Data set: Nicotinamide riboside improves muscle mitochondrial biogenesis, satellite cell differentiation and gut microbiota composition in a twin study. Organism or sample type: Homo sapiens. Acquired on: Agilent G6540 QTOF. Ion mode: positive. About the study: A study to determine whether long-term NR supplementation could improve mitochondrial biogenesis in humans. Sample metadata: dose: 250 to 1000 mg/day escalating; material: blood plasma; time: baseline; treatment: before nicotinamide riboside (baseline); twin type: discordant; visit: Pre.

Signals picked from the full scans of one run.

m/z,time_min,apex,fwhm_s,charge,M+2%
282.279,6.35,4.5e2,24,-,-
190.118,6.37,1.5e3,2,-,-
288.290,6.37,1.3e3,70,-,-
145.985,6.37,6.3e2,5,-,-
171.149,6.37,5.0e2,10,-,-
104.071,6.38,1.5e3,7,-,-
156.113,6.38,6.0e2,5,-,-
493.085,6.38,4.7e2,6,-,-
170.129,6.38,4.7e2,7,-,-
162.125,6.38,4.3e2,12,-,-
282.276,6.38,4.0e2,6,-,-
223.217,6.39,4.6e2,5,-,-
197.128,6.39,4.5e2,8,-,-
167.014,6.39,4.4e2,5,-,-
239.149,6.40,7.7e2,7,-,-
141.959,6.40,6.3e2,4,-,-
358.368,6.40,5.9e2,53,-,-
212.142,6.40,5.5e2,5,-,-
658.510,6.40,5.3e2,36,-,-
168.123,6.40,5.1e2,12,-,-
162.077,6.40,4.8e2,5,-,-
735.981,6.41,6.9e2,13,-,-
181.169,6.41,4.4e2,5,-,-
715.008,6.42,2.4e3,10,-,-
479.071,6.42,2.2e3,3,-,-
87.055,6.42,2.1e3,3,-,-
824.072,6.42,2.0e3,2,-,-
478.063,6.42,2.0e3,2,-,-
1058.011,6.42,7.4e2,7,-,-
876.011,6.42,5.9e2,4,-,-
754.619,6.42,5.8e2,45,-,-
149.022,6.42,4.8e2,6,-,-
1041.039,6.43,6.7e2,6,-,-
1082.992,6.43,4.0e2,9,-,-
235.093,6.43,4.0e2,3,-,-
345.022,6.44,2.6e3,7,-,-
1383.034,6.44,2.3e3,4,1,67
1436.955,6.44,1.8e3,6,1,85
150.076,6.44,1.4e3,3,-,-
302.019,6.44,1.1e3,5,-,-
1382.034,6.44,1.1e3,6,-,-
384.347,6.44,1.0e3,52,-,-
1434.953,6.44,7.9e2,6,-,-
787.957,6.44,7.9e2,9,-,-
1405.014,6.44,7.1e2,6,-,-
229.197,6.44,6.7e2,4,-,-
303.028,6.44,6.0e2,6,-,-
1048.514,6.44,5.7e2,5,-,-
428.337,6.44,5.4e2,20,-,-
1075.981,6.44,4.9e2,7,1,-
1422.990,6.44,4.2e2,6,-,-
358.093,6.44,4.0e2,4,-,-
132.066,6.45,1.4e3,4,-,-
344.015,6.45,1.2e3,7,-,-
781.639,6.45,6.2e2,46,-,-
571.462,6.45,5.7e2,17,-,-
675.676,6.45,5.0e2,9,-,-
703.525,6.45,4.6e2,8,-,-
1410.500,6.45,4.5e2,4,-,-
746.947,6.45,4.4e2,7,-,-
372.346,6.45,4.2e2,9,-,-
496.342,6.45,4.1e2,6,-,-
1060.011,6.46,2.1e3,8,1,37
1036.028,6.46,2.1e3,6,-,-
1091.949,6.46,9.9e2,7,1,50
222.113,6.46,8.8e2,33,-,-
148.114,6.46,7.7e2,4,-,-
1090.945,6.46,7.2e2,7,-,-
712.002,6.46,5.6e2,6,-,-
481.980,6.46,5.2e2,10,-,-
1089.951,6.46,4.8e2,5,-,-
162.075,6.46,4.8e2,5,-,-
729.971,6.46,4.6e2,7,-,-
1064.487,6.46,4.1e2,4,2,-
1237.988,6.46,4.0e2,3,-,-
690.024,6.47,1.5e3,7,-,-
1059.006,6.47,1.3e3,7,-,-
1406.020,6.47,1.1e3,7,1,-
1035.027,6.47,1.0e3,4,-,-
712.997,6.47,8.8e2,6,-,-
150.112,6.47,4.7e2,16,-,-
788.954,6.47,4.4e2,9,-,-
1420.985,6.47,4.3e2,5,-,-
794.647,6.47,4.2e2,9,-,-
1404.010,6.47,3.9e2,7,-,-
1221.523,6.47,3.9e2,3,2,-
168.124,6.48,7.1e2,9,-,-
302.022,6.48,6.7e2,6,-,-
730.980,6.48,5.0e2,7,-,-
234.013,6.48,4.9e2,7,-,-
226.181,6.48,4.6e2,7,-,-
786.957,6.49,9.7e2,9,-,-
232.015,6.49,8.2e2,7,-,-
273.044,6.49,6.4e2,4,-,-
516.102,6.49,6.2e2,4,-,-
689.019,6.49,5.5e2,6,-,-
785.955,6.49,5.4e2,7,-,-
180.087,6.49,4.6e2,5,-,-
875.513,6.49,4.6e2,5,-,-
903.475,6.49,4.2e2,7,-,-
541.449,6.49,4.2e2,12,-,-
487.950,6.50,1.1e3,14,-,-
716.012,6.50,6.8e2,6,-,-
382.991,6.50,4.7e2,6,-,-
125.071,6.50,4.2e2,5,-,-
165.111,6.50,3.9e2,9,-,-
714.002,6.51,2.4e3,9,-,-
367.991,6.51,1.4e3,17,-,-
713.005,6.51,9.2e2,6,-,-
736.988,6.51,5.5e2,12,-,-
227.153,6.51,4.4e2,5,-,-
146.082,6.52,5.9e2,9,-,-
273.040,6.52,5.8e2,4,-,-
322.286,6.52,5.6e2,13,-,-
383.986,6.52,5.0e2,6,-,-
409.369,6.52,4.8e2,19,-,-
468.093,6.52,4.3e2,5,-,-
537.538,6.53,6.8e2,7,-,-
336.316,6.53,6.0e2,4,-,-
158.093,6.53,5.9e2,5,-,-
370.001,6.53,4.9e2,14,-,-
521.104,6.54,1.8e3,4,-,-
377.328,6.54,6.3e2,15,-,-
1081.992,6.54,5.8e2,10,-,-
389.973,6.54,4.7e2,12,-,-
198.085,6.55,2.1e3,3,-,-
113.071,6.55,1.8e3,4,-,-
867.109,6.55,1.3e3,3,-,-
494.067,6.55,1.0e3,3,-,-
614.484,6.55,9.0e2,24,-,-
543.085,6.55,6.7e2,3,-,-
115.086,6.55,4.9e2,12,-,-
184.144,6.55,4.4e2,12,-,-
109.076,6.56,8.1e2,9,-,-
70.065,6.56,7.3e2,4,-,-
584.472,6.56,6.7e2,37,1,-
116.071,6.56,6.6e2,15,-,-
219.098,6.56,6.0e2,4,-,-
102.055,6.56,5.2e2,4,-,-
198.157,6.56,4.1e2,7,-,-
156.112,6.56,3.9e2,12,-,-
707.487,6.56,3.9e2,9,-,-
157.061,6.57,7.7e2,4,-,-
212.146,6.57,6.5e2,9,-,-
527.429,6.57,5.1e2,5,-,-
164.092,6.58,2.1e3,2,-,-
237.233,6.58,6.2e2,7,-,-
513.418,6.58,5.0e2,10,-,-
809.933,6.58,4.8e2,10,-,-
316.322,6.58,4.8e2,27,-,-
122.056,6.58,4.2e2,5,-,-
644.493,6.58,4.0e2,20,-,-
381.985,6.59,8.9e2,5,-,-
272.231,6.59,4.4e2,7,-,-
276.198,6.60,9.1e2,5,-,-
226.179,6.60,8.5e2,5,-,-
142.097,6.60,6.6e2,9,-,-
251.186,6.60,5.8e2,9,-,-
340.350,6.60,4.3e2,6,-,-
780.635,6.61,1.1e3,51,-,-
675.674,6.61,5.9e2,13,-,-
336.318,6.61,4.7e2,10,-,-
182.962,6.61,4.3e2,9,-,-
157.134,6.62,6.1e2,13,-,-
279.158,6.62,4.7e2,9,-,-
365.109,6.62,4.3e2,4,-,-
212.143,6.63,8.1e2,37,-,-
746.960,6.63,6.5e2,10,1,-
538.539,6.63,5.6e2,10,-,-
365.105,6.63,5.1e2,6,-,-
266.223,6.64,6.6e2,15,-,-
311.313,6.64,5.3e2,10,-,-
114.055,6.64,4.9e2,17,-,-
114.091,6.64,3.9e2,6,-,-
229.198,6.65,5.7e2,5,-,-
103.050,6.66,5.1e2,10,-,-
90.935,6.66,5.0e2,12,-,-
128.081,6.66,4.3e2,4,-,-
225.131,6.67,9.5e2,18,-,-
546.487,6.67,7.6e2,9,-,-
728.984,6.67,5.0e2,4,-,-
203.063,6.67,5.0e2,23,-,-
487.948,6.67,4.5e2,3,-,-
556.438,6.68,9.6e2,6,-,-
724.981,6.68,5.9e2,6,-,-
419.997,6.70,1.9e3,13,1,-
423.999,6.70,1.2e3,7,-,-
143.118,6.70,7.0e2,13,-,-
398.978,6.71,8.7e2,12,-,-
208.132,6.71,5.6e2,9,-,-
794.650,6.71,4.0e2,23,-,-
181.171,6.71,4.0e2,5,-,-
244.190,6.72,9.9e2,15,-,-
272.235,6.72,4.7e2,12,-,-
497.423,6.72,4.2e2,6,-,-
422.000,6.74,1.0e3,12,-,-
227.174,6.74,9.5e2,10,-,-
595.048,6.74,5.5e2,4,-,-
276.195,6.75,8.8e2,25,-,-
218.082,6.75,7.3e2,5,-,-
565.565,6.75,6.8e2,9,-,-
424.973,6.75,6.6e2,9,-,-
534.949,6.75,4.9e2,9,-,-
395.996,6.76,7.1e2,14,-,-
420.997,6.76,6.8e2,13,-,-
237.234,6.76,5.4e2,9,-,-
312.324,6.76,4.6e2,23,-,-
384.404,6.77,6.4e2,9,-,-
138.057,6.77,4.2e2,5,-,-
195.185,6.78,6.4e2,53,-,-
437.346,6.78,4.9e2,13,-,-
195.149,6.78,4.4e2,15,-,-
513.421,6.78,4.3e2,9,-,-
308.293,6.79,6.7e2,6,-,-
325.200,6.79,5.9e2,13,-,-
168.123,6.80,8.7e2,20,-,-
279.158,6.80,4.1e2,10,-,-
469.394,6.80,4.0e2,7,-,-
709.513,6.80,3.9e2,9,-,-
103.050,6.81,5.0e2,7,-,-
439.386,6.81,4.9e2,4,-,-
266.224,6.81,4.7e2,8,-,-
111.055,6.81,4.3e2,31,-,-
145.076,6.81,4.0e2,27,-,-
199.133,6.82,9.2e2,6,-,-
322.287,6.82,5.9e2,17,-,-
172.956,6.82,4.4e2,20,-,-
428.335,6.83,8.0e2,18,-,-
226.180,6.83,5.8e2,12,-,-
184.144,6.83,5.8e2,4,-,-
198.159,6.83,5.2e2,3,-,-
90.935,6.84,4.6e2,5,-,-
400.978,6.84,4.3e2,12,-,-
453.396,6.84,4.1e2,21,-,-
540.447,6.85,8.0e2,35,-,-
175.145,6.86,1.9e3,3,-,-
357.249,6.86,5.9e2,4,-,-
367.993,6.86,5.5e2,13,-,-
123.055,6.86,5.0e2,11,-,-
425.368,6.86,4.1e2,29,-,-
394.165,6.87,7.3e2,16,-,-
193.143,6.87,6.7e2,9,-,-
223.988,6.87,6.1e2,18,-,-
358.093,6.87,4.0e2,9,-,-
490.949,6.88,4.7e2,3,-,-
107.070,6.88,4.5e2,4,-,-
468.966,6.89,8.1e2,7,1,56
485.992,6.90,6.2e2,9,-,-
139.049,6.90,4.3e2,4,-,-
166.122,6.92,4.9e2,8,-,-
225.132,6.92,4.8e2,7,-,-
364.341,6.93,8.4e2,20,-,-
336.319,6.93,5.5e2,9,-,-
469.391,6.93,4.7e2,15,-,-
675.673,6.93,4.5e2,7,-,-
644.488,6.94,5.4e2,5,-,-
174.953,6.94,4.6e2,2,-,-
424.365,6.95,9.4e2,5,-,-
395.356,6.95,6.0e2,16,-,-
133.074,6.95,5.5e2,5,-,-
384.403,6.95,4.1e2,4,-,-
167.013,6.96,8.9e2,23,-,-
453.396,6.96,4.8e2,7,-,-
679.513,6.96,4.6e2,16,-,-
200.041,6.97,1.2e3,4,-,-
256.001,6.98,7.4e2,5,-,-
534.041,6.98,6.0e2,5,-,-
178.059,6.99,2.1e3,4,-,-
122.055,6.99,9.7e2,4,-,-
502.084,6.99,5.8e2,4,-,-
755.620,6.99,5.6e2,6,-,-
364.058,6.99,4.6e2,4,-,-
365.065,7.00,1.1e3,4,-,-
217.998,7.00,5.1e2,5,-,-
311.313,7.00,4.6e2,6,-,-
83.060,7.00,4.6e2,4,-,-
333.300,7.01,5.8e2,4,-,-
368.996,7.02,4.1e2,14,-,-
239.148,7.03,5.0e2,12,-,-
111.055,7.04,6.2e2,15,-,-
527.434,7.04,6.2e2,27,-,-
225.133,7.04,5.0e2,7,-,-
147.077,7.04,4.9e2,8,-,-
384.399,7.04,4.6e2,6,-,-
257.221,7.04,4.1e2,3,-,-
340.351,7.05,4.0e2,4,-,-
424.363,7.06,1.3e3,5,-,-
628.497,7.06,5.7e2,12,-,-
377.327,7.07,4.6e2,21,-,-
176.953,7.07,4.4e2,2,-,-
186.981,7.08,8.1e2,12,-,-
243.287,7.08,6.5e2,37,-,-
600.472,7.08,6.3e2,9,-,-
658.511,7.08,6.2e2,17,-,-
114.066,7.08,4.2e2,4,-,-
199.129,7.09,5.8e2,4,-,-
184.986,7.10,1.9e3,10,-,-
125.071,7.11,4.1e2,13,-,-
205.154,7.12,4.6e2,2,-,-
181.132,7.12,4.5e2,10,-,-
538.538,7.13,5.3e2,15,-,-
358.371,7.13,4.9e2,5,-,-
116.071,7.14,8.9e2,4,-,-
130.098,7.14,8.2e2,4,-,-
157.170,7.14,5.7e2,11,-,-
197.101,7.15,1.3e3,4,-,-
229.198,7.15,4.7e2,16,-,-
336.321,7.17,7.1e2,10,-,-
174.957,7.18,4.5e2,6,-,-
312.326,7.18,4.4e2,15,-,-
226.156,7.19,5.4e2,4,-,-
571.460,7.19,5.4e2,15,-,-
99.969,7.19,4.3e2,6,-,-
428.333,7.20,4.9e2,14,-,-
437.344,7.21,5.7e2,4,-,-
127.086,7.21,4.4e2,6,-,-
358.367,7.22,5.7e2,18,-,-
363.311,7.22,4.0e2,6,-,-
208.135,7.23,7.5e2,6,-,-
311.312,7.23,5.1e2,4,-,-
369.000,7.23,4.4e2,6,-,-
165.112,7.23,4.3e2,12,-,-
210.160,7.25,4.3e2,7,-,-
483.409,7.27,5.6e2,21,-,-
279.160,7.27,4.4e2,18,-,-
129.102,7.28,8.3e2,10,-,-
395.357,7.28,6.6e2,17,-,-
251.183,7.28,5.0e2,13,-,-
546.491,7.28,4.8e2,6,-,-
138.055,7.28,4.8e2,2,-,-
142.096,7.28,4.7e2,9,-,-
382.379,7.29,1.1e3,27,-,-
493.123,7.29,4.4e2,2,-,-
347.138,7.30,1.4e3,3,-,-
247.038,7.30,6.0e2,4,-,-
754.617,7.30,4.4e2,7,-,-
237.009,7.31,6.1e2,4,-,-
203.064,7.31,4.8e2,8,-,-
199.133,7.32,6.4e2,7,-,-
242.222,7.32,4.1e2,5,-,-
184.144,7.32,4.0e2,7,-,-
384.402,7.33,5.8e2,17,-,-
114.056,7.33,4.7e2,12,-,-
428.340,7.33,4.5e2,9,-,-
116.071,7.34,2.6e3,3,-,-
115.086,7.34,1.4e3,3,-,-
439.382,7.34,6.1e2,64,-,-
374.362,7.34,4.5e2,3,-,-
137.070,7.34,4.4e2,5,-,-
244.193,7.35,5.8e2,5,-,-
546.486,7.35,5.0e2,7,-,-
600.464,7.36,6.7e2,6,-,-
125.070,7.36,5.1e2,2,-,-
287.887,7.37,7.7e2,7,-,-
131.929,7.37,6.0e2,2,-,-
90.935,7.37,5.5e2,8,-,-
497.423,7.37,4.1e2,13,-,-
157.170,7.38,6.3e2,6,-,-
393.289,7.38,4.6e2,5,-,-
425.366,7.38,4.4e2,27,-,-
210.161,7.38,4.2e2,5,-,-
287.890,7.39,7.7e2,10,-,-
239.149,7.39,6.1e2,15,-,-
97.969,7.40,5.5e2,6,-,-
112.039,7.41,4.6e2,9,-,-
226.179,7.42,4.8e2,4,-,-
316.321,7.42,4.6e2,15,-,-
162.125,7.42,4.6e2,4,-,-
211.143,7.43,4.5e2,5,-,-
483.403,7.43,4.2e2,3,-,-
141.959,7.44,2.5e3,16,-,-
172.957,7.44,9.6e2,9,-,-
226.159,7.44,6.9e2,13,-,-
183.987,7.44,4.8e2,12,-,-
168.919,7.44,4.7e2,7,-,-
428.337,7.45,7.2e2,4,-,-
322.285,7.46,5.0e2,27,-,-
227.158,7.46,4.3e2,5,-,-
199.130,7.48,6.7e2,13,-,-
346.013,7.48,6.1e2,5,-,-
165.112,7.48,4.3e2,8,-,-
251.185,7.48,4.0e2,7,-,-
237.233,7.50,7.1e2,12,-,-
103.049,7.50,6.3e2,4,-,-
131.929,7.50,5.9e2,4,-,-
142.097,7.50,5.3e2,4,-,-
272.235,7.50,4.4e2,7,-,-
195.148,7.50,4.3e2,27,-,-
227.174,7.51,9.0e2,6,-,-
336.324,7.52,7.8e2,7,-,-
394.166,7.52,6.1e2,8,-,-
358.369,7.52,4.6e2,9,-,-
97.968,7.52,4.5e2,4,-,-
243.288,7.52,4.4e2,14,-,-
311.313,7.52,4.0e2,7,-,-
105.954,7.53,1.3e3,18,-,-
354.337,7.53,4.3e2,7,-,-
340.352,7.53,4.2e2,9,-,-
122.054,7.54,1.0e3,10,-,-
707.493,7.54,4.8e2,15,-,-
